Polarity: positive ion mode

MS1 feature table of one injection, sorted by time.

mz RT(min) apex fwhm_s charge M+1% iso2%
310.852 0.32 6.1e0 3 - - -
143.962 0.33 2.9e1 3 - - -
313.085 0.33 4.1e0 4 - - -
101.970 0.33 4.1e0 2 - - -
175.035 0.34 5.1e0 5 - - -
171.152 0.35 3.0e0 5 - - -
165.071 0.37 5.5e0 3 - - -
102.041 0.37 3.0e0 3 - - -
163.947 0.38 9.1e0 5 - - -
297.077 0.39 4.1e0 3 - - -
111.031 0.40 2.8e1 6 - - -
117.941 0.40 1.6e1 3 - - -
139.961 0.41 1.7e1 3 - - -
128.953 0.41 2.3e1 5 - - -
154.966 0.41 1.3e1 4 - - -
113.968 0.44 3.1e1 9 - - -
117.934 0.44 2.0e1 4 - - -
297.071 0.44 1.1e1 4 - - -
145.941 0.45 2.4e1 5 - - -
114.973 0.46 9.6e0 6 - - -
200.998 0.46 6.1e0 3 - - -
101.963 0.47 3.0e0 3 - - -
571.206 0.48 2.0e0 4 - - -
130.003 0.50 8.1e0 5 - - -
223.057 0.50 4.1e0 4 - - -
107.070 0.50 3.0e0 6 - - -
128.955 0.51 2.3e1 6 - - -
111.027 0.51 2.0e1 10 - - -
112.954 0.51 5.1e0 4 - - -
184.982 0.52 2.0e1 6 - - -
156.981 0.52 7.9e0 3 - - -
151.951 0.52 9.1e0 12 - - -
102.021 0.54 7.1e0 7 - - -
139.024 0.55 1.8e1 10 - - -
188.982 0.55 4.1e0 4 - - -
187.943 0.56 3.0e0 4 - - -
112.023 0.57 3.0e0 5 - - -
186.963 0.58 4.9e1 5 - - -
153.956 0.59 8.1e0 3 - - -
276.914 0.60 4.1e0 4 - - -
284.935 0.60 2.0e0 6 - - -
129.031 0.61 9.5e0 4 - - -
179.060 0.61 6.1e0 3 - - -
130.970 0.62 6.0e1 5 - - -
210.938 0.62 6.1e0 6 - - -
273.880 0.62 2.0e0 4 - - -
200.994 0.63 6.1e0 4 - - -
105.951 0.63 4.1e0 5 - - -
195.905 0.63 4.1e0 4 - - -
113.958 0.66 2.3e1 5 - - -
117.944 0.69 5.2e1 3 - - -
214.921 0.69 4.9e1 3 - - -
598.835 0.69 2.4e1 3 - - -
183.969 0.70 4.3e1 4 - - -
301.900 0.70 3.9e1 4 - - -
130.021 0.70 3.2e1 4 - - -
242.004 0.70 3.0e1 3 - - -
156.013 0.71 5.5e1 4 - - -
613.868 0.71 3.4e1 3 - - -
483.851 0.71 3.1e1 3 - - -
202.974 0.72 6.7e1 4 - - -
123.045 0.72 4.9e1 4 - - -
105.002 0.72 3.9e1 3 - - -
110.269 0.72 2.0e1 3 - - -
264.939 0.72 1.4e1 3 - - -
265.928 0.73 3.6e1 3 - - -
181.994 0.73 2.3e1 4 - - -
764.697 0.78 9.0e1 5 - - -
1282.397 0.78 7.4e1 3 - - -
996.557 0.78 6.6e1 4 - - -
966.565 0.79 8.4e1 3 - - -
360.839 0.79 6.3e1 3 - - -
149.068 0.85 7.6e1 2 - - -
127.036 0.88 1.7e1 3 - - -
1189.390 0.94 6.5e1 2 - - -
133.062 0.95 6.3e1 4 - - -
783.222 0.96 9.1e1 3 - - -
775.136 0.96 8.5e1 6 - - -
141.019 0.96 6.0e1 4 - - -
776.109 0.98 7.8e1 4 - - -
1202.189 0.98 2.1e1 3 - - -
157.019 1.00 7.2e1 4 - - -
104.109 1.02 4.5e1 4 - - -
149.069 1.03 9.1e0 4 - - -
134.047 1.07 1.9e1 6 - - -
141.012 1.07 2.3e1 4 - - -
111.035 1.07 1.9e1 4 - - -
215.013 1.09 5.6e1 5 - - -
130.048 1.09 4.2e1 5 - - -
101.017 1.10 1.0e1 4 - - -
321.967 1.11 9.2e1 4 - - -
258.098 1.11 8.2e0 3 - - -
304.124 1.11 8.1e0 4 - - -
104.108 1.12 3.9e1 7 - - -
175.017 1.12 2.1e1 5 - - -
335.982 1.12 1.8e1 10 - - -
116.066 1.14 1.9e1 4 - - -
115.035 1.14 9.7e0 9 - - -
130.051 1.15 4.6e1 6 - - -
131.041 1.15 1.5e1 6 - - -
113.024 1.15 1.1e1 6 - - -
116.027 1.15 5.5e0 4 - - -
141.956 1.16 3.6e1 4 - - -
231.994 1.16 1.6e1 4 - - -
489.227 1.17 1.2e1 3 - - -
145.049 1.17 8.6e0 5 - - -
147.077 1.18 4.0e1 3 - - -
113.966 1.18 1.7e1 7 - - -
101.033 1.18 1.5e1 3 - - -
157.021 1.22 2.6e1 3 - - -
543.117 1.22 1.2e1 5 - - -
119.052 1.23 1.3e1 5 - - -
114.974 1.23 1.2e1 4 - - -
127.037 1.25 1.9e1 4 - - -
133.072 1.25 1.1e1 6 - - -
141.963 1.26 7.7e1 6 - - -
148.063 1.26 5.3e1 7 - - -
143.035 1.26 1.0e1 2 - - -
202.955 1.27 2.2e1 5 - - -
120.068 1.28 5.1e0 4 - - -
130.968 1.29 3.5e1 8 - - -
396.027 1.29 4.8e1 7 - - -
157.017 1.30 2.7e1 6 - - -
217.953 1.30 1.4e1 4 - - -
366.101 1.30 1.2e1 3 - - -
133.063 1.31 1.5e1 7 - - -
141.958 1.32 8.1e1 4 - - -
499.015 1.33 5.1e0 5 - - -
114.978 1.35 1.8e1 5 - - -
159.965 1.35 7.1e0 5 - - -
433.973 1.35 7.1e0 4 - - -
130.971 1.36 3.8e1 4 - - -
134.049 1.36 1.4e1 3 - - -
227.020 1.37 8.4e1 6 - - -
381.081 1.38 5.5e1 5 - - -
222.064 1.40 1.7e1 7 - - -
154.968 1.40 1.0e1 4 - - -
133.051 1.41 1.8e1 3 - - -
102.102 1.41 5.1e0 4 - - -
133.034 1.42 3.2e1 5 - - -
294.955 1.42 8.1e0 4 - - -
137.053 1.42 4.1e0 5 - - -
104.059 1.44 1.3e1 4 - - -
102.055 1.44 4.1e0 3 - - -
340.074 1.45 2.1e1 4 - - -
186.960 1.45 1.4e1 3 - - -
118.091 1.45 1.3e1 3 - - -
143.036 1.47 8.2e1 5 - - -
179.056 1.47 5.7e1 4 - - -
187.031 1.47 5.2e1 2 - - -
338.105 1.48 5.6e1 4 - - -
141.020 1.48 4.6e1 4 - - -
123.054 1.48 1.9e1 4 - - -
119.056 1.48 8.1e0 4 - - -
113.028 1.49 5.3e1 6 - - -
134.053 1.49 8.4e0 4 - - -
145.051 1.51 4.1e0 4 - - -
335.942 1.51 5.5e1 5 - - -
236.974 1.52 4.1e0 4 - - -
182.958 1.54 9.4e0 3 - - -
345.909 1.54 4.1e0 4 - - -
130.970 1.57 4.8e1 5 - - -
297.068 1.58 8.8e0 4 - - -
114.970 1.61 1.3e1 6 - - -
160.110 1.63 8.1e0 4 - - -
121.067 1.65 2.4e1 5 - - -
134.038 1.65 5.1e0 5 - - -
229.038 1.67 7.1e0 6 - - -
102.014 1.69 9.1e0 5 - - -
184.988 1.72 1.4e1 4 - - -
335.942 1.72 8.1e0 4 - - -
149.958 1.72 8.1e0 4 - - -
113.967 1.77 1.6e1 8 - - -
128.955 1.78 2.5e1 5 - - -
182.977 1.80 1.6e1 6 - - -
151.951 1.80 4.6e0 6 - - -
111.024 1.81 2.4e1 4 - - -
145.940 1.82 1.8e1 5 - - -
129.029 1.82 1.6e1 5 - - -
171.993 1.83 5.1e0 4 - - -
130.968 1.84 6.3e1 8 - - -
113.032 1.84 2.0e1 6 - - -
159.963 1.86 7.3e0 4 - - -
123.047 1.87 3.5e1 2 - - -
322.061 1.87 1.8e1 6 - - -
245.970 1.87 1.0e1 3 - - -
643.165 1.87 7.2e0 5 - - -
131.981 1.87 4.8e0 4 - - -
119.057 1.89 1.5e1 7 - - -
130.973 1.91 4.5e1 5 - - -
102.018 1.91 8.8e0 6 - - -
114.973 1.97 1.3e1 6 - - -
112.027 1.99 6.5e0 6 - - -
258.901 1.99 5.1e0 3 - - -
112.962 2.00 5.1e0 4 - - -
102.098 2.02 5.1e0 5 - - -
111.031 2.05 3.2e1 3 - - -
128.956 2.08 2.5e1 9 - - -
140.976 2.08 6.1e0 6 - - -
139.024 2.09 1.5e1 5 - - -
